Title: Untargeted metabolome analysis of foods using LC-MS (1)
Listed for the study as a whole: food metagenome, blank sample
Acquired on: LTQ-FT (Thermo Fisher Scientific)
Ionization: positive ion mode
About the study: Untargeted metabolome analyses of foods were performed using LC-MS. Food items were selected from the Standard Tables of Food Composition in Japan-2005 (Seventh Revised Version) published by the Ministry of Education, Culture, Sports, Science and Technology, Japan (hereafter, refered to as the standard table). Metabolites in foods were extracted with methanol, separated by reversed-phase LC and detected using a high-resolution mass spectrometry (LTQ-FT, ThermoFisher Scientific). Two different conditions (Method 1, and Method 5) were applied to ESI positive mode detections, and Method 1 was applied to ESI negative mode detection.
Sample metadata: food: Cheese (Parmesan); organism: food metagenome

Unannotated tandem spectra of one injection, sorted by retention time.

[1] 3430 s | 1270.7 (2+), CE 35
m/z (Th)  I(rel)
557.4  0.039
1093.6  0.053
1252.6  0.041
1746.4  0.032
1814.5  0.042
1861.6  0.076
1866.2  0.138
1916.4  0.094
1939.5  0.038
1943.7  0.082
1946.4  0.075
1959.5  0.145
1962.3  0.075
1963.6  0.061
1965.7  0.058
1967.9  0.037
1970.4  0.100
1973.9  0.056
1976.6  0.160
1977.5  0.100
1979.6  0.064
1983.6  0.256
1984.9  0.324
1988.3  0.409
1989.5  0.093
1994.8  0.350
1996.5  0.098
1998.7  1.000

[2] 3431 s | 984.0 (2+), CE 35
m/z (Th)  I(rel)
475.4  0.040
516.2  0.031
583.5  0.030
603.3  0.031
712.2  0.044
811.3  0.173
892.5  0.094
900.5  0.071
908.5  0.135
909.7  0.442
910.4  0.805
968.6  0.041
1004.0  0.031
1057.6  1.000
1156.5  0.192
1157.7  0.037
1255.6  0.109
1302.5  0.081
1364.4  0.055
1451.7  0.081
1492.3  0.119
1924.1  0.046
1941.8  0.047
1943.0  0.054
1953.7  0.050
1955.1  0.060
1958.9  0.056
1964.3  0.088

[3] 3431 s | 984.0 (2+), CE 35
m/z (Th)  I(rel)
826.3  0.031
830.9  0.045
891.8  0.055
966.6  0.030
1070.9  0.037
1122.3  0.200
1172.2  0.064
1246.0  0.031
1820.1  0.037
1841.7  0.033
1854.2  0.048
1856.3  0.342
1891.8  0.042
1905.3  0.050
1913.6  0.062
1915.2  0.030
1920.1  0.082
1921.3  0.059
1927.4  0.110
1937.2  0.088
1943.1  0.216
1949.2  0.040
1949.8  0.049
1954.4  0.048
1955.2  0.057
1960.1  0.132
1964.9  1.000
1966.5  0.092

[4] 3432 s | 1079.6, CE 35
m/z (Th)  I(rel)
336.1  0.055
473.1  0.235
514.3  0.071
593.9  0.098
609.6  0.125
610.5  0.063
644.8  0.071
650.8  0.204
831.7  0.607
832.7  0.406
849.4  0.051
885.6  0.180
886.7  0.270
887.7  0.082
893.3  0.078
932.0  0.234
949.7  0.505
950.8  0.134
963.5  0.186
966.4  0.095
979.7  0.039
983.9  0.086
984.6  0.110
1035.7  0.083
1052.4  0.358
1061.7  0.396
1062.7  1.000

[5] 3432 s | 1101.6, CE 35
m/z (Th)  I(rel)
495.4  0.027
594.5  0.027
601.4  0.050
629.5  0.031
693.6  0.014
776.6  0.025
841.6  0.031
889.7  0.136
942.7  0.105
944.7  0.133
970.7  0.081
972.7  0.045
988.6  1.000
989.6  0.013
1057.7  0.549
1058.7  0.014
1083.2  0.011
1083.8  0.205

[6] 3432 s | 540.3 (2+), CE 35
m/z (Th)  I(rel)
409.3  0.011
455.4  0.016
473.4  0.570
480.1  0.012
508.3  0.177
572.5  0.142
579.3  0.012
589.4  0.015
607.3  1.000
671.3  0.031
948.3  0.040

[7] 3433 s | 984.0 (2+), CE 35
m/z (Th)  I(rel)
475.4  0.076
516.2  0.072
712.4  0.049
811.3  0.181
892.5  0.066
900.5  0.080
908.8  0.154
909.7  0.331
910.4  0.847
937.7  0.042
961.0  0.037
962.7  0.038
1057.5  1.000
1156.6  0.250
1255.8  0.095
1364.5  0.065
1451.8  0.089
1492.3  0.145
1493.1  0.038
1552.8  0.037
1911.8  0.077
1914.3  0.078
1934.5  0.149
1936.4  0.250
1938.8  0.038
1952.6  0.055
1957.7  0.036
1965.4  0.116

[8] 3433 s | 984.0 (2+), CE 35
m/z (Th)  I(rel)
464.3  0.046
821.7  0.051
944.6  0.080
955.9  0.055
960.1  0.088
1101.8  0.105
1137.5  0.069
1143.7  0.152
1145.3  0.077
1189.2  0.083
1197.8  0.071
1862.0  0.049
1884.9  0.073
1900.0  0.455
1907.1  0.056
1922.5  0.043
1923.4  0.578
1924.0  0.079
1934.5  0.049
1936.3  0.290
1938.9  0.181
1940.4  0.047
1941.4  0.042
1951.1  0.206
1954.9  0.042
1963.6  0.366
1965.1  0.060
1968.3  1.000

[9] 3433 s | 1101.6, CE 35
m/z (Th)  I(rel)
495.4  0.029
594.6  0.039
601.5  0.053
602.5  0.020
629.4  0.034
693.5  0.020
694.6  0.012
776.5  0.023
777.7  0.015
841.6  0.033
842.5  0.017
889.7  0.165
890.6  0.099
926.6  0.016
942.6  0.089
943.6  0.076
944.7  0.108
945.7  0.073
970.6  0.100
971.7  0.044
972.6  0.043
973.7  0.040
988.6  1.000
989.6  0.669
1057.7  0.528
1058.7  0.380
1083.7  0.235
1084.7  0.165

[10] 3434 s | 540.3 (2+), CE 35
m/z (Th)  I(rel)
409.2  0.011
434.4  0.010
473.4  0.631
474.4  0.037
508.3  0.174
531.3  0.011
572.4  0.116
573.4  0.010
607.3  1.000
608.3  0.076
671.4  0.021
948.3  0.045

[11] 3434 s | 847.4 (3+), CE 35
m/z (Th)  I(rel)
749.8  0.137
750.6  0.151
872.1  0.130
1112.2  0.209
1133.9  0.163
1138.8  0.115
1906.2  0.226
1910.7  0.126
1916.5  0.189
1922.1  0.452
1927.0  0.164
1936.8  0.105
1939.6  0.259
1940.3  0.198
1958.9  0.141
1966.1  0.488
1968.8  0.303
1972.2  0.365
1972.9  0.672
1976.9  0.206
1977.7  0.603
1980.4  0.157
1982.8  0.108
1983.5  0.122
1988.4  0.439
1991.4  0.522
1994.7  0.296
1997.8  1.000

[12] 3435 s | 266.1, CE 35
m/z (Th)  I(rel)
118.0  0.012
166.0  0.097
220.1  0.969
237.2  0.089
248.0  1.000

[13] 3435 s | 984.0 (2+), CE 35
m/z (Th)  I(rel)
642.6  0.043
813.0  0.046
929.4  0.044
950.8  0.096
954.8  0.054
966.4  0.088
967.6  0.036
1018.3  0.037
1054.8  0.052
1058.1  0.039
1064.5  0.047
1677.4  0.069
1839.4  0.038
1874.5  0.131
1887.9  1.000
1890.6  0.069
1901.5  0.095
1909.9  0.196
1914.2  0.077
1926.2  0.083
1932.5  0.041
1933.8  0.049
1935.2  0.073
1939.1  0.332
1941.0  0.249
1948.0  0.039
1956.4  0.287
1963.6  0.060

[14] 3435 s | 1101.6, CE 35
m/z (Th)  I(rel)
495.4  0.031
557.5  0.013
594.5  0.046
595.5  0.013
601.5  0.054
602.4  0.016
629.5  0.040
693.6  0.017
776.6  0.026
841.6  0.035
842.6  0.026
889.7  0.164
890.8  0.088
898.6  0.012
942.6  0.109
943.7  0.079
944.6  0.102
945.7  0.086
970.6  0.075
971.6  0.065
972.7  0.049
973.7  0.031
988.6  1.000
989.6  0.708
1057.7  0.512
1058.8  0.429
1083.7  0.228
1084.7  0.198

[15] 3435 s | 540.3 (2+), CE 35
m/z (Th)  I(rel)
409.2  0.020
473.3  0.638
474.4  0.044
508.3  0.185
572.3  0.123
573.4  0.011
607.2  1.000
608.2  0.090
671.3  0.028
948.4  0.041

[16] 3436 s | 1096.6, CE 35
m/z (Th)  I(rel)
513.1  0.226
542.3  0.292
572.3  0.404
595.6  0.225
598.3  0.265
640.6  0.516
753.4  0.200
770.4  0.338
840.7  0.245
847.6  0.232
848.5  0.607
849.8  0.174
868.5  0.234
882.5  0.221
898.6  0.179
923.6  0.657
928.4  0.816
932.7  0.245
961.8  0.345
965.5  0.292
995.5  0.173
996.6  1.000
997.4  0.272
1009.7  0.203
1029.1  0.319
1040.4  0.605
1054.9  0.430
1077.5  0.239

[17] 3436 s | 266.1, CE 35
m/z (Th)  I(rel)
118.0  0.020
166.0  0.065
220.0  0.938
237.2  0.052
248.0  1.000

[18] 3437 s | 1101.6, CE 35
m/z (Th)  I(rel)
495.4  0.026
594.4  0.041
595.5  0.022
601.4  0.061
602.6  0.029
629.3  0.034
693.5  0.018
694.6  0.013
776.6  0.023
777.8  0.013
841.6  0.045
842.6  0.022
889.6  0.150
890.7  0.134
942.6  0.098
943.6  0.077
944.6  0.110
945.6  0.094
970.6  0.084
971.6  0.062
972.7  0.061
973.8  0.028
988.6  1.000
989.6  0.791
1057.7  0.541
1058.7  0.496
1083.7  0.261
1084.8  0.225

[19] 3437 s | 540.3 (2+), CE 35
m/z (Th)  I(rel)
409.1  0.010
455.4  0.013
473.4  0.589
474.5  0.042
508.2  0.140
572.4  0.117
607.3  1.000
608.3  0.095
671.3  0.018
948.3  0.040

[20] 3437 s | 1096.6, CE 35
m/z (Th)  I(rel)
322.8  0.060
442.1  0.072
473.3  0.077
684.6  0.398
697.7  0.139
847.8  0.081
908.7  0.202
928.5  0.063
949.2  0.120
961.3  0.083
982.8  0.125
1063.9  0.163
1071.3  1.000

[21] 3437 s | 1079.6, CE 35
m/z (Th)  I(rel)
416.4  0.230
502.4  0.297
553.1  0.095
554.6  0.097
593.1  0.265
676.2  0.172
677.3  0.198
706.2  0.198
737.7  0.117
823.3  0.223
873.0  0.121
887.5  0.108
901.4  0.114
913.7  0.131
914.5  0.121
916.1  0.341
923.0  0.317
931.5  0.408
932.6  0.458
950.6  0.400
974.0  0.354
1017.4  0.619
1028.1  0.205
1040.5  0.471
1053.7  0.430
1054.5  0.377
1063.8  1.000
1066.3  0.153

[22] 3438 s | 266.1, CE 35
m/z (Th)  I(rel)
118.0  0.015
166.1  0.038
220.1  0.954
237.1  0.045
248.0  1.000

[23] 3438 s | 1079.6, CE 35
m/z (Th)  I(rel)
473.4  0.337
499.1  0.169
619.3  0.180
635.5  0.429
741.8  0.508
767.5  0.338
784.0  0.664
794.8  0.090
829.7  0.748
849.7  0.136
853.6  0.206
909.5  1.000
932.7  0.148
939.5  0.485
964.9  0.306
973.9  0.394
1063.6  0.966

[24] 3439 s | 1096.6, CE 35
m/z (Th)  I(rel)
497.5  0.249
583.6  0.312
625.6  0.259
691.5  0.371
791.4  0.187
852.9  0.301
866.2  0.442
866.8  0.208
900.2  0.494
902.5  0.206
928.4  0.318
934.7  0.468
951.3  0.301
965.1  0.218
975.7  0.244
978.6  0.336
979.8  0.212
988.1  0.204
991.4  0.470
996.8  0.435
997.7  1.000
1004.6  0.218
1012.1  0.742
1054.7  0.497
1060.6  0.392
1069.7  0.193
1078.9  0.850
1079.6  0.171

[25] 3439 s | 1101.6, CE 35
m/z (Th)  I(rel)
495.3  0.022
496.5  0.020
594.5  0.024
595.5  0.018
601.5  0.035
602.5  0.038
630.4  0.022
694.5  0.023
777.6  0.031
842.6  0.038
889.6  0.036
890.7  0.209
891.7  0.054
943.1  0.067
943.8  0.087
944.7  0.070
945.6  0.123
946.7  0.046
971.6  0.085
972.7  0.051
973.7  0.060
989.1  0.489
989.7  1.000
990.7  0.439
1058.6  0.765
1059.7  0.274
1084.7  0.358
1085.8  0.112

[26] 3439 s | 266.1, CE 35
m/z (Th)  I(rel)
118.0  0.013
166.1  0.013
167.0  0.019
220.2  0.107
221.1  0.810
237.1  0.054
238.2  0.059
249.0  1.000

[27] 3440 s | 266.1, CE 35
m/z (Th)  I(rel)
119.0  0.010
166.9  0.020
220.3  0.104
221.1  0.758
237.1  0.037
238.2  0.059
249.0  1.000

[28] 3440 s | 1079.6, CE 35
m/z (Th)  I(rel)
446.3  0.111
602.7  0.313
784.0  0.438
829.9  0.527
831.5  0.129
855.5  0.148
856.6  0.982
890.6  0.194
914.8  0.101
950.5  0.231
961.4  0.129
986.0  0.385
989.3  0.847
1016.5  0.405
1037.0  0.495
1043.6  0.799
1055.1  1.000
1059.3  0.533
1061.1  0.120

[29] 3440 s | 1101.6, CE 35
m/z (Th)  I(rel)
496.3  0.018
595.5  0.032
601.5  0.034
602.5  0.041
629.5  0.030
630.5  0.019
777.5  0.024
842.6  0.042
843.6  0.020
889.7  0.034
890.6  0.133
891.6  0.073
943.6  0.109
944.6  0.061
945.7  0.129
946.7  0.074
971.0  0.031
971.7  0.049
972.7  0.040
973.7  0.045
974.7  0.028
988.8  0.178
989.7  1.000
990.6  0.543
1058.6  0.580
1059.8  0.348
1084.8  0.300
1085.7  0.160

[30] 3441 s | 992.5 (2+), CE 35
m/z (Th)  I(rel)
582.6  0.125
623.3  0.132
748.4  0.127
818.7  0.187
863.5  0.617
864.7  0.381
908.4  0.164
947.8  0.345
963.9  0.154
975.7  0.531
979.4  0.128
1061.5  0.122
1116.8  0.146
1881.0  0.148
1891.7  0.377
1905.4  0.271
1910.7  0.216
1911.8  0.170
1934.6  0.267
1935.3  0.229
1950.2  0.486
1955.2  0.161
1957.8  0.178
1961.6  0.222
1966.4  0.411
1969.8  1.000
1971.4  0.128
1981.7  0.873

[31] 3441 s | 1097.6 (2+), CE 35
m/z (Th)  I(rel)
1020.4  0.078
1272.7  0.081
1360.2  0.109
1376.4  0.086
1383.8  0.072
1897.0  0.096
1909.3  0.096
1916.7  0.202
1925.2  0.120
1929.4  0.099
1933.9  0.111
1938.1  0.081
1941.8  0.225
1943.6  0.090
1944.9  0.281
1946.3  0.199
1951.7  0.225
1952.6  1.000
1954.1  0.087
1956.3  0.083
1958.4  0.487
1961.9  0.132
1971.6  0.129
1973.5  0.510
1974.1  0.186
1990.8  0.074
1992.0  0.968
1999.1  0.776

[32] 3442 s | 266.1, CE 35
m/z (Th)  I(rel)
118.0  0.011
220.2  0.101
221.1  0.883
237.2  0.019
238.2  0.043
249.0  1.000

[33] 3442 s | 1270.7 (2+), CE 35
m/z (Th)  I(rel)
1412.0  0.012
1424.8  0.017
1775.2  0.017
1910.1  0.012
1922.1  0.012
1925.7  0.010
1927.3  0.048
1929.5  0.012
1931.6  0.012
1947.8  0.017
1952.6  0.018
1953.2  0.131
1956.8  0.030
1969.2  0.018
1971.1  0.035
1977.0  0.019
1979.1  0.018
1981.4  0.054
1983.5  0.011
1987.2  0.017
1989.1  1.000
1990.2  0.066
1994.6  0.022
1995.8  0.035
1997.5  0.014
1998.5  0.013
1999.4  0.016

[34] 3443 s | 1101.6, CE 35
m/z (Th)  I(rel)
595.4  0.021
601.5  0.021
602.5  0.038
603.6  0.022
629.4  0.021
630.6  0.033
694.7  0.020
777.8  0.024
842.6  0.044
889.6  0.061
890.6  0.168
891.7  0.051
942.8  0.031
943.6  0.123
944.9  0.067
945.7  0.085
946.6  0.068
971.6  0.066
972.7  0.064
973.7  0.047
974.6  0.032
988.8  0.225
989.6  1.000
990.7  0.588
1058.6  0.635
1059.7  0.410
1084.7  0.314
1085.6  0.157

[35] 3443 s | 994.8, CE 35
m/z (Th)  I(rel)
420.0  0.080
505.7  0.103
547.9  0.167
560.3  0.168
593.7  0.238
730.5  0.135
731.7  0.087
757.9  0.129
760.3  0.126
803.6  0.294
812.2  0.087
817.4  0.321
832.7  0.198
843.5  0.124
873.7  0.086
896.5  0.231
927.1  0.292
929.4  0.393
933.7  0.081
935.7  0.138
942.1  0.259
947.8  0.241
957.4  0.883
958.3  0.107
959.2  0.312
976.8  1.000
977.4  0.149
978.6  0.181

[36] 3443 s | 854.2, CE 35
m/z (Th)  I(rel)
589.3  0.252
793.4  0.279
809.5  0.240
810.5  0.832
811.5  0.485
812.7  0.234
830.1  0.618
835.9  0.270
837.5  0.296
839.4  0.324
841.7  1.000
844.5  0.206

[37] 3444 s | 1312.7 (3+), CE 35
m/z (Th)  I(rel)
735.5  0.949
806.4  0.255
822.5  0.451
1048.6  0.253
1147.5  0.429
1813.6  0.364
1837.4  1.000
1850.8  0.204
1899.0  0.205
1911.8  0.571
1924.3  0.257
1931.2  0.259
1934.7  0.204
1944.0  0.293
1952.1  0.414
1964.0  0.892
1968.5  0.332
1969.2  0.211
1970.9  0.694
1971.5  0.561
1978.6  0.328
1979.7  0.372
1985.2  0.222
1988.7  0.786
1989.9  0.258
1991.2  0.239
1994.7  0.410
1997.0  0.232

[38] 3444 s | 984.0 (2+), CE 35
m/z (Th)  I(rel)
516.3  0.094
812.5  0.068
865.4  0.070
900.9  0.091
909.9  0.132
910.6  0.262
911.5  0.310
960.3  0.086
1057.5  0.353
1058.7  0.329
1124.8  0.162
1147.1  0.087
1256.7  0.099
1493.7  0.073
1798.5  0.234
1824.2  0.077
1890.1  0.241
1897.5  0.078
1904.8  0.241
1934.7  0.104
1942.5  0.996
1943.6  0.105
1944.3  0.361
1947.9  1.000
1950.3  0.078
1954.1  0.464
1963.2  0.223
1967.0  0.638

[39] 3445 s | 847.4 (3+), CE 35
m/z (Th)  I(rel)
560.3  0.119
794.4  0.147
933.0  0.168
950.5  0.130
1026.3  0.164
1133.6  0.144
1874.5  0.394
1886.0  0.591
1889.1  0.174
1898.1  0.250
1902.2  1.000
1907.0  0.772
1926.2  0.140
1950.3  0.125
1951.9  0.180
1957.9  0.369
1960.1  0.379
1963.0  0.307
1965.1  0.131
1980.8  0.241
1984.6  0.150
1985.7  0.129
1986.9  0.156
1991.6  0.157
1992.6  0.269
1994.6  0.163
1996.1  0.211
1999.8  0.454

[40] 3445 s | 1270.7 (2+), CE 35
m/z (Th)  I(rel)
1357.8  0.040
1374.6  0.055
1425.6  0.039
1539.9  0.050
1785.0  0.051
1878.6  0.069
1918.4  0.224
1930.4  0.066
1934.7  0.069
1935.8  0.086
1938.5  0.096
1950.0  0.277
1951.3  0.076
1955.5  0.044
1957.5  0.060
1962.8  0.254
1967.0  0.387
1972.9  0.266
1973.5  0.042
1979.1  0.135
1981.3  0.051
1983.3  1.000
1985.6  0.417
1988.1  0.037
1989.0  0.056
1995.5  0.168
1998.6  0.048
1999.9  0.394

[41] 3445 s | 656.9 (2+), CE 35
m/z (Th)  I(rel)
408.3  0.111
491.3  0.255
507.3  0.564
574.3  0.130
578.3  0.632
583.1  0.093
600.6  0.185
606.6  0.143
610.3  0.152
620.4  0.076
623.9  0.105
638.4  0.084
639.5  0.091
676.6  0.080
695.6  0.129
696.7  0.221
705.2  0.419
735.5  0.498
752.1  0.207
806.4  1.000
809.5  0.103
822.5  0.571
834.6  0.075
900.5  0.079
910.4  0.179
918.0  0.125
1147.1  0.092
1147.8  0.373

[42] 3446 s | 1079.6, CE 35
m/z (Th)  I(rel)
310.8  0.200
410.5  0.286
473.2  0.428
503.6  0.163
624.2  0.131
692.7  0.186
762.3  0.407
766.3  0.215
803.9  0.095
846.3  0.283
848.6  0.537
858.7  0.135
885.5  0.536
902.4  0.141
925.3  0.207
979.5  0.232
1023.2  0.672
1049.9  1.000
1061.7  0.077
1062.9  0.323

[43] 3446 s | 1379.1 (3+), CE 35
m/z (Th)  I(rel)
1607.0  0.035
1680.5  0.075
1752.5  0.035
1859.3  0.057
1868.8  0.046
1885.1  0.062
1908.5  0.068
1913.7  0.077
1927.5  0.045
1931.4  0.499
1934.0  0.035
1935.6  0.039
1936.6  0.159
1939.1  1.000
1950.7  0.069
1961.9  0.608
1971.8  0.060
1974.5  0.356
1976.6  0.124
1980.4  0.348
1985.1  0.418
1985.8  0.113
1986.6  0.243
1990.3  0.128
1991.3  0.083
1992.8  0.096
1993.8  0.470
1997.8  0.057

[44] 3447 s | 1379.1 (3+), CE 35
m/z (Th)  I(rel)
1353.9  0.020
1876.8  0.180
1880.7  0.037
1885.2  0.150
1905.1  0.031
1910.9  0.049
1932.0  0.069
1938.6  0.066
1946.6  0.179
1947.9  0.111
1949.6  0.057
1950.6  0.051
1961.9  0.022
1963.9  0.046
1968.6  0.052
1970.8  0.032
1974.7  0.034
1977.6  0.148
1979.1  0.101
1983.0  0.018
1985.0  0.118
1986.9  0.032
1989.1  0.027
1992.2  0.061
1994.5  1.000
1995.7  0.040
1996.4  0.032
1997.5  0.086

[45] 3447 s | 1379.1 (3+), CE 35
m/z (Th)  I(rel)
1554.7  0.069
1840.3  0.060
1884.5  0.083
1907.3  0.084
1908.0  0.181
1921.8  0.074
1923.8  0.222
1926.4  0.094
1931.2  0.127
1931.9  0.072
1949.9  0.092
1951.1  0.093
1951.9  0.870
1952.8  0.070
1956.0  0.104
1960.2  0.122
1961.0  0.065
1967.5  0.398
1974.3  0.085
1980.7  0.080
1985.1  0.214
1987.7  0.061
1989.7  0.743
1991.3  1.000
1993.5  0.069
1996.2  0.108
1998.3  0.293
1999.3  0.397

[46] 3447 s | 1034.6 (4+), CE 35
m/z (Th)  I(rel)
1006.7  0.135
1057.3  0.123
1902.1  0.105
1905.0  0.238
1906.3  0.443
1919.3  0.240
1927.9  0.143
1931.4  0.241
1942.9  0.104
1949.4  0.090
1951.3  0.161
1953.5  0.285
1954.6  0.121
1956.0  0.111
1956.9  0.110
1963.6  0.110
1968.3  0.278
1969.9  0.107
1971.9  0.358
1975.0  0.121
1976.5  0.121
1981.9  1.000
1989.4  0.208
1991.9  0.555
1993.2  0.205
1993.8  0.445
1995.4  0.095
1996.3  0.412

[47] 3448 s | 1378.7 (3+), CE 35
m/z (Th)  I(rel)
1328.2  0.044
1415.1  0.044
1813.4  0.086
1870.8  0.047
1883.9  0.114
1890.5  0.048
1924.0  0.036
1925.6  0.078
1942.0  0.050
1944.6  0.034
1946.5  0.112
1953.0  0.303
1956.1  0.737
1959.0  0.038
1961.5  0.061
1962.3  0.269
1966.0  0.210
1966.7  0.053
1972.0  0.061
1977.0  0.130
1980.2  0.057
1982.3  0.077
1983.6  0.075
1985.5  0.203
1988.4  1.000
1990.4  0.069
1996.2  0.117
1997.9  0.040

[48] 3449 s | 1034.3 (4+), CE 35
m/z (Th)  I(rel)
991.8  0.063
1006.7  0.203
1258.6  0.077
1846.3  0.076
1853.5  0.269
1869.5  0.143
1884.8  0.182
1915.5  0.058
1920.1  0.069
1926.8  0.075
1936.5  0.125
1941.1  0.124
1959.7  0.505
1961.7  0.682
1962.5  0.099
1963.2  1.000
1964.3  0.063
1977.4  0.090
1983.4  0.102
1985.0  0.190
1987.5  0.222
1988.4  0.219
1990.6  0.302
1992.2  0.105
1993.0  0.446
1996.5  0.072
1998.4  0.568
1999.2  0.108

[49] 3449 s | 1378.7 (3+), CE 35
m/z (Th)  I(rel)
1654.3  0.042
1772.6  0.078
1871.7  0.098
1874.8  0.039
1876.9  0.067
1881.5  0.105
1885.3  0.150
1891.9  0.208
1902.3  0.042
1910.0  0.129
1923.7  0.060
1928.8  0.049
1930.0  0.176
1933.2  0.318
1938.5  0.047
1939.7  0.215
1941.7  0.048
1943.1  0.169
1944.0  0.064
1950.5  0.878
1973.4  0.040
1975.1  0.104
1984.0  0.060
1984.8  0.261
1987.1  0.081
1994.4  0.050
1995.4  1.000
1997.0  0.041

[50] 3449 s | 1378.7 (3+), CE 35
m/z (Th)  I(rel)
1316.4  0.056
1745.5  0.035
1778.9  0.033
1849.0  0.667
1889.9  0.142
1897.1  0.035
1916.6  0.170
1919.9  0.063
1940.3  0.037
1942.6  0.086
1945.8  0.156
1950.5  0.920
1957.0  0.085
1959.6  0.767
1964.2  0.418
1965.8  0.057
1968.0  1.000
1968.6  0.185
1969.6  0.030
1972.4  0.157
1981.2  0.166
1984.1  0.254
1985.0  0.072
1986.0  0.036
1987.7  0.128
1992.5  0.087
1995.3  0.996
1999.4  0.065

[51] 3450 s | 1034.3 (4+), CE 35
m/z (Th)  I(rel)
991.3  0.041
1006.8  0.063
1017.7  0.071
1857.1  0.048
1876.1  0.048
1904.7  0.039
1916.8  0.047
1918.4  0.158
1927.8  0.061
1936.9  0.036
1938.2  0.384
1941.6  0.151
1943.5  0.073
1945.3  0.377
1946.4  0.029
1952.7  0.083
1961.0  0.042
1962.3  0.041
1965.1  0.144
1966.4  0.188
1984.0  0.265
1985.0  0.100
1991.7  0.827
1992.6  0.152
1993.3  1.000
1994.2  0.134
1998.7  0.050
1999.5  0.088
